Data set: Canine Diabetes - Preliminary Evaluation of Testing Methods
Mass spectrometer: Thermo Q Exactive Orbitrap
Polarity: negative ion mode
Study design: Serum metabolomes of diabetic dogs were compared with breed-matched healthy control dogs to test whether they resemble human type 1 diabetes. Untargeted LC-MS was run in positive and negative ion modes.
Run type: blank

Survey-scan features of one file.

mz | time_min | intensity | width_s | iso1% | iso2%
124.0153 | 15.87 | 2.9e4 | 2 | - | -
133.0155 | 15.87 | 2.7e4 | 3 | - | -
876.5011 | 15.88 | 2.7e4 | 2 | - | -
84.0218 | 15.88 | 2.2e4 | 1 | - | -
157.0618 | 15.88 | 3.2e4 | 3 | - | -
161.9137 | 15.88 | 2.6e4 | 6 | - | -
122.0722 | 15.88 | 2.5e4 | 3 | - | -
277.0091 | 15.88 | 2.2e4 | 2 | - | -
106.0047 | 15.88 | 2.2e4 | 5 | - | -
340.8589 | 15.89 | 3.3e4 | 3 | - | -
136.0150 | 15.89 | 2.6e4 | 4 | - | -
170.9444 | 15.89 | 2.3e4 | 2 | - | -
154.0411 | 15.89 | 2.2e4 | 4 | - | -
208.0627 | 15.89 | 2.2e4 | 4 | - | -
116.9635 | 15.89 | 1.2e5 | 2 | - | -
98.9064 | 15.89 | 2.2e4 | 2 | - | -
330.8990 | 15.90 | 2.4e4 | 2 | - | -
238.0843 | 15.90 | 2.3e4 | 5 | - | -
168.9893 | 15.90 | 3.9e4 | 6 | - | -
116.7958 | 15.90 | 2.4e4 | 2 | - | -
117.0606 | 15.91 | 2.3e4 | 2 | - | -
903.5991 | 15.91 | 2.3e4 | 4 | - | -
132.0319 | 15.92 | 3.9e4 | 5 | - | -
157.0618 | 15.92 | 2.9e4 | 3 | - | -
156.0315 | 15.92 | 6.3e4 | 2 | - | -
99.0198 | 15.92 | 6.2e4 | 11 | - | -
158.0360 | 15.92 | 4.0e4 | 6 | - | -
201.0890 | 15.92 | 3.3e4 | 2 | - | -
105.0329 | 15.92 | 3.2e4 | 1 | - | -
138.0309 | 15.92 | 3.2e4 | 4 | - | -
173.0577 | 15.92 | 3.0e4 | 5 | - | -
185.0579 | 15.92 | 2.7e4 | 2 | - | -
129.0457 | 15.92 | 2.3e4 | 4 | - | -
342.8546 | 15.92 | 2.2e4 | 3 | - | -
151.0511 | 15.92 | 2.2e4 | 6 | - | -
142.0157 | 15.93 | 3.8e4 | 2 | - | -
153.0305 | 15.93 | 2.3e4 | 2 | - | -
103.0176 | 15.93 | 2.1e4 | 3 | - | -
150.0502 | 15.93 | 2.1e4 | 4 | - | -
185.0467 | 15.93 | 3.2e4 | 2 | - | -
218.0682 | 15.93 | 2.9e4 | 4 | - | -
171.0309 | 15.93 | 2.2e4 | 1 | - | -
112.9986 | 15.94 | 7.1e4 | 36 | - | -
130.0283 | 15.94 | 4.8e4 | 4 | - | -
243.0997 | 15.94 | 3.4e4 | 2 | - | -
149.0550 | 15.94 | 3.1e4 | 2 | - | -
178.8420 | 15.94 | 2.7e4 | 3 | - | -
208.0628 | 15.94 | 2.4e4 | 3 | - | -
311.1684 | 15.95 | 2.4e4 | 1 | - | -
97.0405 | 15.96 | 1.3e5 | 29 | - | -
90.9803 | 15.96 | 3.5e4 | 5 | - | -
151.0126 | 15.96 | 3.1e4 | 2 | - | -
820.5613 | 15.96 | 2.3e4 | 5 | - | -
214.0832 | 15.96 | 2.2e4 | 6 | - | -
168.0413 | 15.96 | 2.2e4 | 1 | - | -
84.9902 | 15.96 | 2.1e4 | 2 | - | -
93.0093 | 15.96 | 1.3e5 | 4 | - | -
146.0723 | 15.96 | 8.3e4 | 4 | - | -
133.0599 | 15.96 | 4.8e4 | 7 | - | -
176.0578 | 15.96 | 4.8e4 | 1 | - | -
182.9501 | 15.96 | 4.4e4 | 40 | - | -
84.0197 | 15.96 | 4.1e4 | 3 | - | -
128.0254 | 15.96 | 3.8e4 | 3 | - | -
106.0120 | 15.96 | 3.6e4 | 6 | - | -
180.0778 | 15.96 | 3.1e4 | 2 | - | -
102.0096 | 15.96 | 3.0e4 | 3 | - | -
226.0845 | 15.96 | 2.9e4 | 1 | - | -
226.0733 | 15.96 | 2.8e4 | 1 | - | -
218.9618 | 15.96 | 2.7e4 | 2 | - | -
96.0200 | 15.96 | 2.6e4 | 4 | - | -
136.0150 | 15.96 | 2.6e4 | 2 | - | -
176.0827 | 15.96 | 2.5e4 | 9 | - | -
116.7952 | 15.96 | 2.4e4 | 2 | - | -
94.0296 | 15.96 | 2.3e4 | 3 | - | -
84.0219 | 15.96 | 2.2e4 | 2 | - | -
117.0607 | 15.96 | 3.5e4 | 2 | - | -
161.9136 | 15.96 | 2.1e4 | 3 | - | -
165.9059 | 15.97 | 3.1e4 | 6 | - | -
163.9080 | 15.97 | 3.9e4 | 27 | - | -
176.8432 | 15.98 | 2.7e4 | 6 | - | -
533.1816 | 15.98 | 2.2e4 | 7 | - | -
227.0685 | 15.98 | 2.2e4 | 2 | - | -
167.0364 | 15.99 | 4.5e4 | 3 | - | -
130.0283 | 15.99 | 3.4e4 | 3 | - | -
122.0553 | 15.99 | 2.7e4 | 2 | - | -
149.0547 | 15.99 | 2.1e4 | 3 | - | -
128.9285 | 15.99 | 2.7e4 | 4 | - | -
902.5953 | 15.99 | 2.7e4 | 14 | - | -
83.9300 | 16.00 | 2.5e4 | 5 | - | -
160.0279 | 16.00 | 2.1e4 | 2 | - | -
165.8945 | 16.01 | 2.7e4 | 1 | - | -
139.0511 | 16.01 | 2.4e4 | 4 | - | -
175.0260 | 16.01 | 2.3e4 | 3 | - | -
195.0674 | 16.01 | 2.1e4 | 2 | - | -
846.5629 | 16.01 | 3.1e4 | 1 | - | -
243.0996 | 16.01 | 2.8e4 | 3 | - | -
181.0731 | 16.01 | 2.3e4 | 1 | - | -
174.0671 | 16.02 | 3.4e4 | 7 | - | -
264.1001 | 16.02 | 2.2e4 | 3 | - | -
134.0554 | 16.02 | 4.2e4 | 2 | - | -
112.0154 | 16.02 | 2.2e4 | 6 | - | -
175.8872 | 16.02 | 2.2e4 | 5 | - | -
288.8368 | 16.03 | 2.1e4 | 4 | - | -
180.8398 | 16.03 | 2.1e4 | 1 | - | -
101.9412 | 16.04 | 3.4e4 | 9 | - | -
117.0458 | 16.04 | 3.9e4 | 5 | - | -
899.5808 | 16.05 | 2.1e4 | 4 | - | -
342.8545 | 16.05 | 2.2e4 | 5 | - | -
150.9977 | 16.05 | 2.1e4 | 8 | - | -
102.0097 | 16.05 | 2.2e4 | 3 | - | -
119.0612 | 16.06 | 4.1e4 | 4 | - | -
325.1841 | 16.06 | 2.5e4 | 2 | - | -
100.9052 | 16.06 | 2.1e4 | 2 | - | -
181.0519 | 16.06 | 4.1e4 | 3 | - | -
168.0313 | 16.06 | 3.3e4 | 2 | - | -
217.0839 | 16.06 | 2.3e4 | 5 | - | -
208.0628 | 16.06 | 2.7e4 | 2 | - | -
145.0153 | 16.06 | 2.1e4 | 2 | - | -
94.0042 | 16.07 | 5.9e4 | 5 | - | -
93.0203 | 16.07 | 3.5e4 | 5 | - | -
142.9819 | 16.07 | 2.5e4 | 2 | - | -
201.0781 | 16.07 | 4.7e4 | 3 | - | -
127.8972 | 16.07 | 4.6e4 | 41 | - | -
243.0998 | 16.07 | 3.8e4 | 4 | - | -
151.0125 | 16.07 | 2.9e4 | 2 | - | -
230.1044 | 16.07 | 2.8e4 | 2 | - | -
185.0581 | 16.07 | 2.7e4 | 2 | - | -
194.0569 | 16.07 | 2.1e4 | 3 | - | -
188.0941 | 16.07 | 4.5e4 | 4 | - | -
232.0838 | 16.08 | 2.6e4 | 3 | - | -
122.0722 | 16.08 | 2.4e4 | 2 | - | -
170.9443 | 16.08 | 2.3e4 | 3 | - | -
165.9059 | 16.09 | 3.3e4 | 4 | - | -
232.9323 | 16.09 | 3.2e4 | 4 | - | -
200.8588 | 16.09 | 3.0e4 | 2 | - | -
154.0411 | 16.09 | 2.5e4 | 4 | - | -
142.0409 | 16.09 | 1.5e5 | 7 | - | -
158.0361 | 16.09 | 4.8e4 | 2 | - | -
203.0938 | 16.09 | 4.6e4 | 4 | - | -
130.0284 | 16.09 | 4.5e4 | 4 | - | -
144.0202 | 16.09 | 3.6e4 | 2 | - | -
229.0841 | 16.09 | 3.6e4 | 8 | - | -
123.0315 | 16.09 | 3.4e4 | 3 | - | -
227.1050 | 16.09 | 3.2e4 | 4 | - | -
255.0999 | 16.09 | 3.2e4 | 1 | - | -
187.0980 | 16.09 | 3.0e4 | 2 | - | -
230.0684 | 16.09 | 2.8e4 | 2 | - | -
149.0548 | 16.09 | 2.4e4 | 4 | - | -
133.0156 | 16.09 | 2.3e4 | 4 | - | -
197.0830 | 16.09 | 2.2e4 | 2 | - | -
176.0827 | 16.09 | 2.1e4 | 4 | - | -
181.0731 | 16.10 | 2.2e4 | 3 | - | -
151.0510 | 16.10 | 2.1e4 | 3 | - | -
138.8601 | 16.10 | 2.2e4 | 4 | - | -
116.8961 | 16.12 | 1.2e5 | 3 | - | -
90.9798 | 16.12 | 3.1e4 | 7 | - | -
870.5502 | 16.12 | 2.4e4 | 3 | - | -
354.8286 | 16.13 | 2.1e4 | 14 | - | -
116.9619 | 16.13 | 1.2e5 | 12 | - | -
210.8209 | 16.13 | 3.1e4 | 13 | - | -
740.5245 | 16.13 | 2.7e4 | 7 | - | -
117.0608 | 16.13 | 2.5e4 | 3 | - | -
116.7958 | 16.13 | 2.2e4 | 3 | - | -
151.0511 | 16.14 | 2.1e4 | 1 | - | -
96.0326 | 16.14 | 2.5e4 | 2 | - | -
118.0238 | 16.15 | 3.2e4 | 10 | - | -
160.0276 | 16.15 | 2.3e4 | 3 | - | -
117.0458 | 16.15 | 4.4e4 | 8 | - | -
98.9065 | 16.15 | 2.4e4 | 2 | - | -
174.0784 | 16.16 | 1.4e5 | 2 | - | -
216.0888 | 16.16 | 1.3e5 | 2 | - | -
151.0624 | 16.16 | 1.2e5 | 1 | - | -
204.0887 | 16.16 | 1.2e5 | 2 | - | -
126.0672 | 16.16 | 1.0e5 | 1 | - | -
214.0734 | 16.16 | 1.0e5 | 4 | - | -
199.0736 | 16.16 | 9.4e4 | 3 | - | -
149.0832 | 16.16 | 9.0e4 | 1 | - | -
174.8634 | 16.16 | 8.2e4 | 191 | - | -
243.0995 | 16.16 | 7.5e4 | 1 | - | -
228.0889 | 16.16 | 7.5e4 | 2 | - | -
164.0828 | 16.16 | 7.5e4 | 2 | - | -
205.0731 | 16.16 | 7.4e4 | 2 | - | -
201.0781 | 16.16 | 7.3e4 | 2 | - | -
196.0725 | 16.16 | 7.2e4 | 1 | - | -
188.0941 | 16.16 | 6.9e4 | 2 | - | -
187.0737 | 16.16 | 6.6e4 | 2 | - | -
176.0465 | 16.16 | 6.5e4 | 2 | - | -
178.0734 | 16.16 | 6.5e4 | 1 | - | -
180.0777 | 16.16 | 6.3e4 | 2 | - | -
181.0730 | 16.16 | 6.2e4 | 1 | - | -
174.0423 | 16.16 | 6.2e4 | 3 | - | -
220.0837 | 16.16 | 6.1e4 | 1 | - | -
239.1049 | 16.16 | 5.8e4 | 2 | - | -
167.0572 | 16.16 | 5.8e4 | 1 | - | -
230.1045 | 16.16 | 5.8e4 | 2 | - | -
232.0837 | 16.16 | 5.7e4 | 1 | - | -
182.0567 | 16.16 | 5.6e4 | 2 | - | -
139.0512 | 16.16 | 5.5e4 | 1 | - | -
157.0614 | 16.16 | 5.4e4 | 2 | - | -
218.0682 | 16.16 | 5.4e4 | 2 | - | -
